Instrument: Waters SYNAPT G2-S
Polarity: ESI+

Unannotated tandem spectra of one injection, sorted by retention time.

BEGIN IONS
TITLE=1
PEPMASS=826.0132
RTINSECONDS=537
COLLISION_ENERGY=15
824.3750 54
823.3684 58
820.7840 52
817.6465 79
816.8804 57
815.3109 59
813.5418 70
808.5667 70
797.8200 59
776.7065 78
769.5802 60
753.0564 79
747.3278 70
660.3361 53
136.0754 56
129.1021 94
120.0800 100
86.0963 60
END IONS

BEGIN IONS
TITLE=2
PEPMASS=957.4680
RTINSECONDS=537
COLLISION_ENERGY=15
955.5560 93
954.6035 69
952.7995 66
949.4187 90
938.2228 63
934.2749 81
932.3486 59
928.8264 98
881.4462 68
879.0851 64
866.2831 100
856.1251 82
849.9011 52
840.3125 69
826.8049 57
779.2983 66
129.1021 81
120.0806 57
END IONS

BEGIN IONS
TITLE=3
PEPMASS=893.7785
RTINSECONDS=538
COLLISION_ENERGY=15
881.3881 84
863.9223 64
863.1733 75
859.3947 96
854.8511 79
853.5931 72
848.4813 76
835.8527 100
812.1598 85
776.6272 92
346.8720 68
129.1025 66
120.0795 77
88.1242 89
86.0959 66
82.9202 64
53.0649 64
50.9322 100
END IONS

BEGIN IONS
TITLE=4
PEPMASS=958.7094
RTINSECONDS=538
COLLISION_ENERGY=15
956.1887 62
956.1682 49
950.1517 58
948.9154 58
947.5767 100
947.4402 52
946.3930 75
932.8563 53
925.1159 48
904.7017 44
887.5571 50
887.1956 75
863.4388 48
842.9274 45
823.9984 42
811.8408 42
129.1021 42
120.0805 45
END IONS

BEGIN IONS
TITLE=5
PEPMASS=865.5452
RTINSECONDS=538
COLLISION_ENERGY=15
851.9685 70
847.1182 80
838.8521 67
832.9937 91
831.3891 79
823.9068 72
820.6753 70
817.7444 65
801.8396 88
800.0953 75
756.0975 70
728.4446 100
721.4565 79
646.9088 65
211.8961 98
129.1011 97
120.0804 82
86.0970 69
END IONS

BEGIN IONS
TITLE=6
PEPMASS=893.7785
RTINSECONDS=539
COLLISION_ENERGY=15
892.0213 52
891.4958 54
886.4423 61
882.5610 56
875.6862 57
874.5205 56
874.2623 73
856.4222 64
850.2778 96
836.2779 100
829.4091 72
814.2594 55
733.5126 57
733.1696 77
717.4339 68
690.1055 52
129.1029 52
120.0807 66
END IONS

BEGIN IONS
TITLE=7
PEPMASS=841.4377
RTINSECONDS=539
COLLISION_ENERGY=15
839.8232 76
839.2189 72
838.1876 69
838.0989 64
836.2018 57
833.6270 66
827.6663 52
805.6313 57
805.4224 49
795.2374 45
789.4850 70
769.2365 55
574.8604 46
136.0756 84
129.1015 71
120.0810 100
86.0966 55
70.0645 57
END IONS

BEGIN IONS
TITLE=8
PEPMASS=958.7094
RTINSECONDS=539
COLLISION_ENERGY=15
956.7591 67
955.2961 74
951.7424 49
948.1672 47
932.3093 52
919.7108 76
918.6259 51
894.3513 48
888.0808 45
874.5562 100
858.5457 48
849.4185 80
818.9897 61
806.2210 46
804.1865 51
755.1031 50
729.7515 71
659.8925 50
END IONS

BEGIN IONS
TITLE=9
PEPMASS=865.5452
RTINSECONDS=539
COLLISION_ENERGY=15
860.3333 37
852.0927 38
850.4518 31
849.6351 26
847.4704 30
842.9948 30
835.9399 42
830.4564 28
828.2009 34
824.6713 28
823.4384 33
812.0536 25
777.8904 26
687.3364 25
129.1017 33
120.0804 38
115.0741 100
86.0965 27
END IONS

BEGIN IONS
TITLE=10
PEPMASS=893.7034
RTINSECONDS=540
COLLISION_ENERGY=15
891.8645 76
889.6970 44
886.8778 56
882.4427 57
873.3894 54
867.0196 42
860.5239 50
851.0500 54
841.3607 69
836.3170 57
833.4075 42
830.3506 100
776.6504 45
721.3648 47
190.7920 53
79.0065 42
64.0972 41
51.9730 45
END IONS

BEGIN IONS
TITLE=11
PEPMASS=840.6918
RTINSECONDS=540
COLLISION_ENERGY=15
840.6815 93
838.3317 49
837.5362 78
831.3742 63
829.9705 53
817.7051 53
813.6181 45
792.1523 46
765.0782 100
757.2789 51
734.8167 46
672.0006 68
622.9817 48
136.0749 49
129.1009 95
120.0807 50
110.0710 44
86.0962 81
END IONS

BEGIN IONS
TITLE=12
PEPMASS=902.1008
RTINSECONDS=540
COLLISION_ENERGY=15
898.0322 53
892.7672 62
882.5974 46
875.8008 45
875.4383 80
875.0052 67
854.4490 44
839.3524 50
835.5021 53
834.5467 74
822.4773 44
779.1236 46
775.2567 45
755.3975 47
714.9617 55
129.1033 100
128.0499 66
84.0808 46
END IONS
